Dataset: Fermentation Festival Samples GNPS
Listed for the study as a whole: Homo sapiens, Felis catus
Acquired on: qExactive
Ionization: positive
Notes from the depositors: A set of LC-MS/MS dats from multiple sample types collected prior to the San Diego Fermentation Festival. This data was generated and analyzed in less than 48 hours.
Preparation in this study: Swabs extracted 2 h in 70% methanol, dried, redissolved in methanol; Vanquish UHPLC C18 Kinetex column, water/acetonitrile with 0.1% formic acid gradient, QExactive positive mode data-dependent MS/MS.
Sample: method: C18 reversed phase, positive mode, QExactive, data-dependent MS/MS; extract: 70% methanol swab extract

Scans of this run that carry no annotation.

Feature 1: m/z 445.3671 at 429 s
{107.0858, 5361}; {109.1015, 10000}; {111.0807, 4165}; {111.1171, 3557}; {121.1012, 5410}; {123.1169, 5400}; {133.1013, 5044}; {135.1167, 6577}; {145.1009, 4985}; {147.1167, 5405}; {149.1323, 5884}; {159.1166, 5283}; {161.1323, 4124}; {163.1480, 3596}; {191.1064, 4919}; {269.1895, 4492}; {409.3465, 7803}; {427.3570, 9116}

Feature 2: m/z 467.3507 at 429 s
{107.0858, 1473}; {109.1014, 3916}; {121.1013, 2047}; {123.1169, 2003}; {133.1012, 1700}; {151.1116, 3376}; {159.1167, 1677}; {161.1322, 1575}; {173.1324, 2119}; {175.1480, 7661}; {187.1480, 10000}; {189.1636, 3110}; {199.1480, 1981}; {201.1636, 7026}; {215.1791, 1738}; {269.2260, 6143}; {407.3307, 2267}; {467.3508, 2671}

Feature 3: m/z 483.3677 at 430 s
{107.0858, 1578}; {109.1014, 1873}; {111.0808, 411}; {111.1172, 118}; {123.1167, 892}; {125.0962, 10000}; {135.0800, 715}; {137.1323, 412}; {143.1071, 508}; {151.1477, 145}; {153.0908, 726}; {171.1012, 1465}; {189.1120, 4250}; {227.1271, 1372}; {233.2268, 116}; {239.2372, 388}; {447.3465, 138}; {483.3684, 1654}

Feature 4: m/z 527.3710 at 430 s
{109.1015, 3484}; {119.0857, 1346}; {121.1013, 1827}; {123.1169, 2480}; {125.0962, 1830}; {133.1011, 1417}; {151.1117, 6152}; {173.1323, 1438}; {175.1479, 6367}; {187.1480, 10000}; {189.1121, 1575}; {189.1635, 2603}; {199.1482, 1517}; {201.1637, 6279}; {215.1793, 1644}; {227.1272, 2096}; {269.2260, 5952}; {407.3306, 1749}

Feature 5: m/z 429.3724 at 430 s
{107.0858, 2627}; {109.1014, 4292}; {121.1010, 2529}; {123.1170, 2383}; {133.1011, 2546}; {135.1166, 3140}; {145.1011, 3472}; {147.1167, 2891}; {149.1323, 2520}; {157.1012, 3306}; {159.1167, 5054}; {173.1322, 2380}; {175.1116, 2382}; {185.1321, 2373}; {253.1945, 3364}; {393.3509, 9932}; {411.3621, 10000}; {429.3735, 9688}

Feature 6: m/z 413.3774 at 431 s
{105.0701, 1627}; {107.0858, 1602}; {109.1014, 2593}; {121.1013, 1748}; {133.1014, 1786}; {135.1166, 2338}; {145.1011, 1578}; {147.1167, 1923}; {159.1167, 5137}; {161.1323, 2041}; {173.1322, 2482}; {187.1481, 1549}; {201.1633, 2128}; {213.1637, 2563}; {241.1950, 1646}; {255.2097, 1672}; {395.3679, 10000}; {413.3779, 2292}

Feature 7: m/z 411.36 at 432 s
{107.0858, 2264}; {109.1014, 3943}; {121.1013, 2317}; {123.1169, 2573}; {133.1012, 2394}; {135.1166, 2079}; {145.1012, 3521}; {147.1165, 2847}; {149.1325, 2064}; {157.1009, 3972}; {159.1167, 4199}; {161.1322, 2267}; {163.1482, 1876}; {171.1162, 1846}; {173.1320, 2253}; {253.1947, 2532}; {393.3516, 8711}; {411.3621, 10000}

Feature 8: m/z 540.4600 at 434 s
{109.1017, 368}; {110.0966, 770}; {111.0805, 375}; {120.0811, 713}; {121.0649, 1007}; {126.0912, 2435}; {137.0958, 314}; {138.0911, 10000}; {139.0752, 1733}; {156.1018, 6348}; {156.1380, 224}; {174.1120, 2384}; {184.1327, 1417}; {227.1265, 325}; {239.1274, 345}; {339.2882, 343}; {504.4406, 791}; {522.4517, 4377}

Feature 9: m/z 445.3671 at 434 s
{107.0859, 3164}; {109.1014, 4236}; {121.1013, 2915}; {123.1169, 3179}; {133.1011, 2468}; {135.1166, 2335}; {145.1009, 3333}; {147.1168, 2415}; {159.1167, 2406}; {173.0960, 3440}; {255.1738, 2688}; {269.1895, 4321}; {287.2009, 4033}; {381.3518, 3213}; {391.3351, 3452}; {409.3456, 8306}; {427.3564, 10000}; {445.3678, 6084}

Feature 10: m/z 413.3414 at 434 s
{107.0858, 1840}; {109.1014, 2463}; {111.0806, 710}; {111.1170, 1162}; {121.1012, 3584}; {123.1169, 1406}; {133.1010, 1214}; {135.1168, 9194}; {137.1323, 728}; {147.1168, 807}; {149.1323, 2742}; {159.1167, 1193}; {163.1480, 4575}; {177.1635, 3000}; {191.1794, 959}; {275.2729, 10000}; {395.3706, 1584}; {413.3363, 920}

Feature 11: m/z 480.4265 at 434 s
{107.0704, 130}; {109.1015, 409}; {111.1170, 473}; {113.1328, 149}; {117.0911, 222}; {123.1172, 149}; {133.0859, 10000}; {151.0970, 663}; {167.0683, 166}; {177.1120, 1465}; {195.1230, 169}; {223.1308, 383}; {224.1335, 219}; {239.1491, 1051}; {421.3455, 126}; {427.3602, 131}; {447.3475, 204}; {466.0634, 128}

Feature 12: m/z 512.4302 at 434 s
{109.1018, 387}; {110.0967, 936}; {111.0809, 386}; {120.0808, 794}; {121.0647, 1126}; {121.1017, 365}; {126.0914, 2313}; {138.0912, 10000}; {139.0753, 2048}; {156.1018, 8184}; {174.1123, 2969}; {311.2954, 320}; {350.3421, 321}; {356.3546, 323}; {458.4020, 351}; {476.4100, 766}; {494.4197, 6343}; {512.4324, 3716}

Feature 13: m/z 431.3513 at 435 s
{107.0859, 2339}; {109.1014, 2822}; {121.1012, 3955}; {123.1169, 1844}; {133.1004, 2080}; {135.1168, 5479}; {149.1324, 2952}; {159.1165, 1771}; {163.1482, 4241}; {177.1634, 2330}; {275.2730, 10000}; {287.2002, 2412}; {367.3347, 1753}; {377.3193, 1631}; {385.3460, 1627}; {395.3230, 2223}; {413.3339, 3796}; {413.3805, 1919}

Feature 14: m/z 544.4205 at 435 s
{107.0858, 798}; {109.1014, 998}; {121.1013, 888}; {125.0962, 3633}; {135.0803, 441}; {135.1169, 731}; {137.0597, 526}; {153.0909, 518}; {171.1016, 1718}; {189.1120, 4753}; {227.1275, 10000}; {245.1382, 3645}; {265.2517, 750}; {313.2745, 586}; {339.2890, 4800}; {355.2842, 688}; {381.2985, 565}; {509.3835, 4502}

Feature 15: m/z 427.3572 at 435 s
{107.0858, 2754}; {109.1014, 10000}; {121.1013, 5288}; {123.1168, 2673}; {133.1010, 1639}; {135.1167, 3535}; {137.1324, 2424}; {147.1167, 2153}; {149.1324, 4482}; {153.0909, 2429}; {163.1479, 1921}; {167.1065, 2047}; {191.1791, 1694}; {203.1793, 2556}; {205.1949, 8584}; {217.1949, 2859}; {231.2103, 2338}; {427.3567, 5698}

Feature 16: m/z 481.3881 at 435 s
{107.0858, 7134}; {109.1014, 4280}; {111.1171, 1813}; {121.1013, 4617}; {123.1168, 1494}; {125.0961, 10000}; {133.0861, 1311}; {135.1167, 4270}; {143.1065, 1072}; {149.1324, 1901}; {153.1273, 626}; {163.1480, 657}; {199.1323, 1118}; {247.2420, 964}; {265.2521, 1224}; {339.2884, 820}; {447.3446, 820}; {481.3842, 2201}

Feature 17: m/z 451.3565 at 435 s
{107.0858, 2646}; {109.1014, 3982}; {121.1013, 3713}; {133.1011, 2219}; {135.1167, 2708}; {137.1323, 3328}; {147.1166, 2257}; {149.1325, 2267}; {175.1480, 3350}; {177.1637, 2632}; {187.1480, 9136}; {189.1635, 2607}; {201.1635, 10000}; {203.1792, 5386}; {215.1792, 3091}; {239.1790, 2284}; {241.1948, 3418}; {391.3352, 6143}

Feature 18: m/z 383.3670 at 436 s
{105.0702, 1799}; {107.0859, 1945}; {109.1015, 5874}; {119.0857, 1875}; {121.1013, 2128}; {123.1169, 2856}; {133.1011, 2079}; {135.1168, 5806}; {147.1167, 10000}; {149.1323, 3357}; {161.1323, 8237}; {163.1479, 1765}; {175.1480, 3708}; {189.1635, 2314}; {203.1791, 1915}; {215.1793, 2795}; {243.2105, 2008}; {383.3680, 9111}

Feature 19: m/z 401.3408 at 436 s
{105.0702, 1832}; {107.0857, 2157}; {109.1013, 2522}; {119.0857, 1020}; {121.1013, 1816}; {133.1018, 1528}; {135.1169, 983}; {145.1008, 987}; {147.1170, 1002}; {157.1011, 3459}; {159.1165, 2515}; {161.1322, 1914}; {173.1321, 1013}; {177.1268, 1471}; {257.1896, 1064}; {365.3198, 8989}; {383.3304, 10000}; {401.3412, 3694}

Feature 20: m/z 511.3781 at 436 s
{107.0858, 1915}; {109.1014, 3596}; {119.0857, 3215}; {121.1013, 2607}; {133.1012, 4138}; {135.1167, 1953}; {147.1167, 3970}; {161.1323, 3452}; {163.1479, 1682}; {173.1324, 2145}; {175.1480, 7866}; {187.1480, 5405}; {189.1636, 4709}; {201.1636, 5928}; {203.1793, 10000}; {215.1791, 2192}; {229.1947, 1719}; {391.3355, 2903}

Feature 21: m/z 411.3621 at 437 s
{107.0856, 2891}; {109.1015, 4995}; {121.1012, 3284}; {123.1170, 2722}; {133.1011, 2308}; {145.1011, 2852}; {147.1167, 3149}; {157.1010, 2952}; {159.1168, 5850}; {161.1324, 4153}; {173.1324, 4514}; {175.1478, 2559}; {199.1479, 2754}; {213.1633, 2854}; {239.1792, 2295}; {253.1945, 2413}; {393.3521, 8159}; {411.3654, 10000}

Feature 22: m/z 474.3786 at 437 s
{109.0654, 200}; {109.1013, 1376}; {111.1171, 199}; {123.1172, 801}; {127.0753, 3352}; {137.1324, 285}; {145.0861, 1065}; {189.1120, 187}; {201.1121, 5684}; {211.2054, 579}; {229.1072, 623}; {229.1427, 233}; {239.2362, 824}; {313.2732, 10000}; {355.2837, 1394}; {367.2833, 311}; {369.2635, 625}; {439.3410, 6826}

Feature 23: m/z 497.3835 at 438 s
{107.0857, 1281}; {109.1015, 3108}; {111.1171, 1510}; {121.1013, 7222}; {123.1168, 1702}; {125.0959, 1053}; {127.1117, 907}; {135.1165, 1049}; {139.1116, 10000}; {149.0961, 947}; {167.1066, 762}; {169.1586, 790}; {183.1374, 2275}; {201.1482, 2620}; {203.1276, 4370}; {241.1429, 1458}; {251.2368, 919}; {497.3806, 3027}

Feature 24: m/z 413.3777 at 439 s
{105.0700, 4093}; {107.0857, 2906}; {109.1015, 4701}; {121.1012, 2989}; {123.1170, 3034}; {133.1011, 3879}; {135.1167, 3412}; {145.1008, 2923}; {147.1166, 3625}; {149.1324, 2545}; {159.1167, 8890}; {161.1323, 2839}; {173.1321, 3474}; {187.1479, 2927}; {201.1634, 3102}; {213.1632, 4357}; {255.2104, 3200}; {395.3681, 10000}

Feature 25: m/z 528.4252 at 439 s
{107.0855, 1923}; {109.1014, 3149}; {121.1013, 1642}; {135.1168, 1661}; {136.0754, 2141}; {137.0595, 1918}; {142.0861, 3105}; {154.0860, 10000}; {155.0699, 1791}; {172.0967, 6245}; {190.1072, 1990}; {198.1485, 9062}; {213.1116, 1849}; {215.1279, 1979}; {339.2875, 2515}; {423.3126, 2502}; {510.4130, 2554}; {528.4223, 1835}

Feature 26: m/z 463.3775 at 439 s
{109.1014, 2355}; {123.1169, 1611}; {133.1011, 1301}; {135.1166, 1283}; {145.1012, 1920}; {147.1167, 1813}; {149.1327, 1315}; {159.1168, 1941}; {161.1322, 1517}; {187.1483, 1342}; {213.1636, 1224}; {227.1787, 1287}; {241.1946, 2048}; {245.1529, 1063}; {381.3510, 10000}; {399.3620, 3440}; {409.3456, 3303}; {427.3564, 3474}

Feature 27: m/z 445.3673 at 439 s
{107.0858, 1685}; {109.1014, 3030}; {121.1014, 1500}; {123.1170, 1722}; {135.1167, 1470}; {145.1010, 2817}; {147.1166, 2432}; {159.1167, 3242}; {161.1322, 1849}; {199.1480, 1433}; {227.1791, 1438}; {233.2259, 1443}; {241.1947, 2314}; {341.3195, 1494}; {381.3510, 10000}; {399.3618, 4341}; {409.3455, 3594}; {427.3568, 3423}

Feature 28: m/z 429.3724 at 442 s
{105.0702, 2278}; {107.0858, 3198}; {109.1014, 3967}; {121.1012, 2656}; {133.1010, 3130}; {135.1167, 3411}; {145.1011, 3567}; {147.1166, 3176}; {157.1010, 4070}; {159.1167, 3911}; {161.1321, 2374}; {173.1323, 2466}; {239.1793, 2781}; {253.1947, 2883}; {271.2053, 2839}; {393.3510, 10000}; {411.3623, 9077}; {429.3757, 2817}

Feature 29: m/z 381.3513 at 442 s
{105.0701, 2041}; {107.0858, 1782}; {109.1013, 2239}; {119.0855, 1285}; {123.1168, 1307}; {131.0855, 1566}; {133.1011, 4019}; {135.1167, 1360}; {145.1010, 6489}; {147.1166, 3958}; {159.1166, 7183}; {161.1322, 1953}; {173.1322, 2788}; {199.1479, 1775}; {213.1635, 1844}; {241.1948, 1337}; {255.2101, 1467}; {381.3509, 10000}

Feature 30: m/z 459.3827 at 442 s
{107.0858, 3809}; {109.1015, 5371}; {119.0855, 2764}; {121.1015, 3530}; {123.1168, 3110}; {133.1012, 4331}; {135.1168, 3059}; {147.1167, 4353}; {149.1322, 2368}; {189.1635, 10000}; {191.1792, 3298}; {193.1222, 2908}; {203.1793, 5923}; {221.1890, 2559}; {249.1847, 3350}; {287.2360, 3276}; {423.3646, 2085}; {441.3712, 7925}

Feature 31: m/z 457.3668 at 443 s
{109.1014, 1039}; {121.1014, 710}; {123.1169, 1233}; {135.1167, 625}; {137.1324, 3042}; {151.1481, 620}; {165.0911, 674}; {175.1480, 1720}; {221.1533, 1250}; {243.2103, 3691}; {245.2261, 797}; {301.2159, 2515}; {303.2311, 1311}; {315.2311, 768}; {393.3506, 1401}; {411.3615, 4358}; {421.3453, 1150}; {439.3566, 10000}

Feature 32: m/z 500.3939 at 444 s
{101.0600, 1033}; {107.0858, 1412}; {109.1014, 1078}; {121.1012, 721}; {129.0547, 911}; {135.0803, 526}; {149.0960, 1538}; {153.0906, 494}; {163.1114, 1421}; {167.1064, 2781}; {181.1220, 552}; {191.1064, 2524}; {201.1121, 616}; {209.1169, 10000}; {227.1278, 679}; {313.2726, 1490}; {339.2886, 1104}; {465.3569, 3416}

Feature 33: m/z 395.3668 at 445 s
{105.0701, 2411}; {107.0858, 2720}; {109.1014, 3027}; {121.1013, 1714}; {123.1168, 1967}; {131.0855, 2065}; {133.1012, 4746}; {135.1166, 2052}; {145.1010, 7729}; {147.1167, 4907}; {159.1167, 7363}; {161.1322, 2255}; {173.1322, 3076}; {199.1478, 2045}; {213.1633, 2172}; {241.1944, 1720}; {255.2104, 1869}; {395.3670, 10000}

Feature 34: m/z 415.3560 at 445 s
{107.0857, 2031}; {109.1014, 2423}; {111.1169, 1512}; {121.1008, 1442}; {123.1168, 1383}; {133.1009, 1232}; {135.1166, 2000}; {145.1010, 1356}; {147.1170, 1462}; {149.1322, 1298}; {159.1169, 1954}; {173.1322, 1682}; {177.1269, 2256}; {229.1584, 1268}; {257.1886, 1672}; {379.3354, 5220}; {397.3464, 7817}; {415.3563, 10000}

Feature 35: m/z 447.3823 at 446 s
{107.0856, 1523}; {109.1014, 2629}; {121.1014, 2183}; {123.1167, 1636}; {135.1166, 2487}; {147.1169, 2896}; {149.1324, 2389}; {157.1011, 2051}; {159.1167, 2186}; {161.1321, 2271}; {163.1480, 1705}; {175.1117, 2455}; {271.2057, 1527}; {303.2674, 2827}; {383.3699, 2021}; {393.3509, 5527}; {411.3619, 10000}; {429.3731, 4834}

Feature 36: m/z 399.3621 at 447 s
{105.0700, 2188}; {107.0856, 2808}; {109.1012, 4480}; {121.1010, 2605}; {123.1171, 2285}; {133.1010, 2356}; {135.1166, 2942}; {145.1011, 3396}; {147.1167, 3240}; {149.1323, 3621}; {159.1167, 9844}; {161.1331, 4109}; {173.1321, 4070}; {187.1478, 2189}; {213.1628, 2720}; {215.1792, 2177}; {241.1944, 2222}; {381.3517, 10000}

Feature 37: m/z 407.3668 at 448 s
{107.0857, 3718}; {109.1014, 5010}; {121.1012, 4175}; {123.1168, 3538}; {133.1010, 2399}; {135.1167, 3840}; {137.1323, 2556}; {147.1166, 3057}; {149.1323, 8369}; {159.1168, 2446}; {161.1324, 2966}; {189.1637, 2615}; {203.1791, 4580}; {243.2104, 2607}; {269.2257, 4590}; {271.2415, 4731}; {311.2729, 2544}; {407.3670, 10000}

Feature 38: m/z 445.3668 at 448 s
{107.0858, 4578}; {109.1014, 5801}; {111.1170, 3276}; {121.1012, 4585}; {123.1169, 3811}; {135.1168, 3357}; {145.1010, 5200}; {147.1166, 3328}; {159.1165, 3420}; {251.1790, 4426}; {255.1738, 3687}; {269.1896, 6060}; {273.1843, 3899}; {287.2000, 9634}; {381.3521, 4165}; {391.3355, 3525}; {409.3455, 6382}; {427.3563, 10000}

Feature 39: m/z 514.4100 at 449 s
{107.0858, 347}; {109.1015, 1279}; {111.1171, 681}; {121.1013, 1279}; {123.0805, 597}; {123.1170, 548}; {135.1166, 1346}; {141.0908, 2539}; {149.1326, 759}; {151.1478, 259}; {159.1013, 2627}; {163.1479, 338}; {215.1275, 7974}; {247.2411, 544}; {265.2520, 1172}; {339.2889, 10000}; {381.2987, 251}; {479.3726, 7095}

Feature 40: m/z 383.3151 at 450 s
{109.1014, 10000}; {111.1169, 865}; {123.1172, 3972}; {127.0753, 1707}; {137.1320, 818}; {239.2363, 2070}; {253.1926, 434}; {293.1571, 415}; {372.3208, 425}; {383.3150, 7500}

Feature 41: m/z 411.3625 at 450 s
{107.0857, 1536}; {109.1014, 10000}; {119.0855, 1792}; {121.1013, 1749}; {123.1170, 1802}; {133.1011, 2379}; {135.1167, 2047}; {147.1167, 1813}; {149.1327, 1548}; {157.1012, 1937}; {159.1166, 2593}; {161.1323, 1721}; {185.1324, 1545}; {199.1481, 1827}; {253.1945, 2195}; {271.2061, 1582}; {393.3512, 5781}; {411.3615, 6870}

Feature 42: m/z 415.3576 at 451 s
{107.0857, 572}; {109.1015, 792}; {111.1170, 403}; {121.0648, 634}; {123.1169, 595}; {133.1008, 483}; {135.1166, 544}; {145.1010, 396}; {147.1160, 428}; {149.1326, 440}; {157.1007, 425}; {159.1166, 607}; {161.0958, 485}; {175.1116, 951}; {213.1635, 393}; {379.3354, 1304}; {397.3458, 3455}; {415.3562, 10000}

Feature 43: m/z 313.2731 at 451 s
{103.0755, 901}; {109.1015, 3298}; {111.1169, 589}; {117.0912, 261}; {121.1015, 154}; {123.1172, 1918}; {125.0965, 196}; {135.1167, 284}; {137.1324, 507}; {139.1116, 259}; {151.1486, 153}; {159.1377, 164}; {173.1333, 169}; {239.2367, 546}; {257.2228, 188}; {257.2469, 1868}; {277.2172, 197}; {313.2738, 10000}

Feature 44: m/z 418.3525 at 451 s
{109.1014, 606}; {111.1177, 143}; {116.0428, 100}; {117.0911, 107}; {123.1169, 446}; {143.8358, 134}; {145.0858, 10000}; {157.1220, 272}; {239.2364, 614}; {257.2472, 267}; {313.2733, 5737}; {383.3152, 2178}

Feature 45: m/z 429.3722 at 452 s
{105.0702, 2600}; {107.0858, 3677}; {109.1015, 4661}; {121.1013, 2612}; {123.1171, 2681}; {133.1012, 2878}; {135.1167, 3518}; {145.1008, 3181}; {147.1167, 4146}; {149.1322, 2852}; {157.1010, 3435}; {159.1168, 3184}; {239.1792, 2830}; {253.1945, 3630}; {271.2062, 2593}; {393.3512, 8882}; {411.3619, 10000}; {429.3691, 4658}

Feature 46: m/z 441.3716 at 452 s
{107.0859, 4244}; {109.1014, 8096}; {121.1013, 5185}; {123.1169, 4056}; {133.1010, 2752}; {135.1168, 5181}; {149.1324, 3431}; {161.1323, 2417}; {163.1478, 4904}; {177.1637, 4381}; {189.1633, 2491}; {191.1790, 4189}; {203.1794, 4900}; {205.1589, 3194}; {217.1948, 2680}; {221.1896, 2931}; {405.3509, 3335}; {423.3630, 10000}

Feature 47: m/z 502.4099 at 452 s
{109.1014, 7017}; {111.0808, 323}; {111.1170, 263}; {113.0599, 256}; {119.0855, 638}; {123.1170, 696}; {137.0957, 544}; {137.1326, 371}; {155.1064, 1943}; {173.1170, 2673}; {229.1431, 6509}; {239.2363, 928}; {257.2469, 511}; {313.2731, 10000}; {355.2831, 829}; {369.2987, 315}; {397.2934, 267}; {467.3725, 4995}

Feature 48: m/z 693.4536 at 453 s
{107.0856, 118}; {109.1011, 156}; {123.1163, 70}; {125.0960, 399}; {171.1009, 121}; {189.1118, 362}; {193.0822, 154}; {211.0938, 2417}; {227.1271, 1185}; {249.1096, 468}; {437.2140, 2437}; {483.3665, 578}; {491.3270, 62}; {505.3494, 4097}; {519.3599, 180}; {523.3542, 62}; {552.5068, 128}; {693.4481, 10000}

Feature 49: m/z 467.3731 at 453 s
{107.0857, 142}; {109.1014, 10000}; {111.0806, 351}; {111.1171, 129}; {113.0596, 107}; {119.0855, 1062}; {121.1012, 234}; {123.1169, 884}; {137.0959, 904}; {137.1323, 258}; {153.1274, 110}; {155.1065, 1075}; {173.1170, 1561}; {239.2364, 394}; {447.3475, 259}

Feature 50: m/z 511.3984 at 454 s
{107.0859, 1907}; {109.1013, 3066}; {111.0806, 278}; {111.1171, 681}; {121.1013, 755}; {123.1168, 1232}; {125.0961, 10000}; {135.0803, 942}; {135.1169, 847}; {137.1322, 277}; {143.1068, 260}; {153.0910, 951}; {171.1012, 1245}; {189.1119, 4321}; {227.1269, 1393}; {339.2885, 319}; {447.3458, 271}; {511.3981, 2446}

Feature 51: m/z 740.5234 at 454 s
{107.0857, 747}; {109.1014, 1958}; {113.0597, 605}; {119.0857, 520}; {120.9663, 7158}; {121.1014, 757}; {123.1169, 760}; {125.0957, 531}; {133.0859, 1100}; {133.1011, 674}; {135.1167, 1272}; {164.0079, 7241}; {184.0732, 10000}; {197.1534, 2001}; {260.2373, 1636}; {276.2314, 2070}; {577.5194, 5527}; {599.5009, 3784}

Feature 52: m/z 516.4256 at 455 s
{109.1014, 2688}; {121.1013, 686}; {123.1169, 5542}; {127.1117, 2128}; {133.1011, 2191}; {151.1114, 806}; {169.1219, 738}; {187.1327, 4312}; {201.1483, 5952}; {229.1793, 743}; {243.1587, 3958}; {271.1533, 905}; {313.2731, 10000}; {337.2732, 1097}; {355.2840, 2004}; {411.3096, 826}; {463.3773, 1087}; {481.3882, 3691}

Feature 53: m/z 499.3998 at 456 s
{107.0859, 1621}; {109.1015, 5728}; {111.0806, 1304}; {121.1010, 1877}; {123.1168, 10000}; {127.1116, 3464}; {133.1010, 3411}; {135.1168, 1548}; {151.1118, 1227}; {155.1427, 1073}; {187.1325, 4287}; {201.1483, 7139}; {229.1800, 1272}; {243.1589, 3250}; {245.2260, 1191}; {263.2357, 1132}; {313.2733, 8740}; {481.3866, 2421}

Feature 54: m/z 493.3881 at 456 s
{107.0858, 832}; {109.1014, 10000}; {111.0808, 581}; {111.1171, 536}; {119.0857, 771}; {121.1013, 1615}; {123.1173, 547}; {135.1166, 1509}; {137.0958, 326}; {143.1065, 1167}; {144.1103, 271}; {149.1326, 317}; {155.1065, 832}; {163.1474, 251}; {173.1171, 1082}; {247.2411, 274}; {313.2733, 243}; {447.3466, 330}

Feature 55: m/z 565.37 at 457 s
{109.1013, 677}; {121.1009, 288}; {123.1174, 211}; {143.0695, 404}; {183.0626, 6685}; {199.0952, 454}; {239.2371, 504}; {281.2941, 245}; {282.2798, 480}; {287.1465, 359}; {309.1305, 2268}; {310.3074, 437}; {383.3150, 3411}; {405.2966, 1055}; {435.2705, 659}; {449.2871, 285}; {477.3177, 1523}; {565.3670, 10000}

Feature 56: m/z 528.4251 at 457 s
{107.0858, 389}; {109.1014, 8931}; {111.0808, 489}; {111.1171, 561}; {119.0857, 853}; {121.1013, 1256}; {123.1169, 510}; {135.1167, 1136}; {137.0960, 612}; {149.1324, 548}; {155.1064, 2700}; {163.1473, 269}; {173.1171, 3640}; {229.1431, 8691}; {247.2415, 648}; {265.2523, 1345}; {339.2888, 10000}; {493.3879, 6245}

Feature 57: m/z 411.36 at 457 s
{107.0858, 544}; {109.1014, 1003}; {111.1170, 397}; {121.1012, 526}; {123.1169, 521}; {135.1167, 781}; {149.1325, 533}; {157.1008, 602}; {159.1167, 603}; {161.0960, 630}; {163.1480, 706}; {175.1118, 523}; {177.1638, 532}; {211.1480, 403}; {253.1946, 444}; {275.2728, 853}; {393.3514, 1464}; {411.3618, 10000}

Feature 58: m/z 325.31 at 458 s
{107.0857, 4954}; {109.1013, 5566}; {111.0807, 4944}; {111.1171, 3562}; {115.0756, 3828}; {121.1012, 5605}; {123.1169, 3037}; {125.0962, 5469}; {129.0910, 2883}; {135.1168, 8213}; {139.1117, 7183}; {149.1324, 10000}; {153.1272, 6353}; {163.1480, 7686}; {167.1428, 4456}; {177.1636, 5176}; {181.1587, 2847}; {191.1793, 2974}

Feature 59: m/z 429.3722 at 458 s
{107.0857, 1620}; {109.1014, 2417}; {111.1169, 1508}; {121.1012, 1493}; {133.1012, 1542}; {145.1010, 1564}; {147.1168, 1483}; {149.1325, 1481}; {157.1011, 1570}; {159.1168, 2225}; {177.1272, 4182}; {199.1479, 1666}; {239.1790, 1610}; {253.1944, 1959}; {271.2056, 2061}; {393.3513, 5347}; {411.3615, 10000}; {429.3715, 7974}

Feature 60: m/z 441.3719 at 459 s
{107.0857, 2896}; {109.1014, 5264}; {111.1171, 2333}; {121.1012, 3640}; {123.1168, 2625}; {135.1166, 3159}; {137.1323, 2515}; {147.1166, 2350}; {149.1322, 2325}; {175.1479, 2438}; {189.1637, 2056}; {191.1792, 2632}; {201.1635, 2781}; {231.2104, 4285}; {269.2253, 2162}; {405.3515, 5220}; {423.3616, 10000}; {441.3712, 3950}
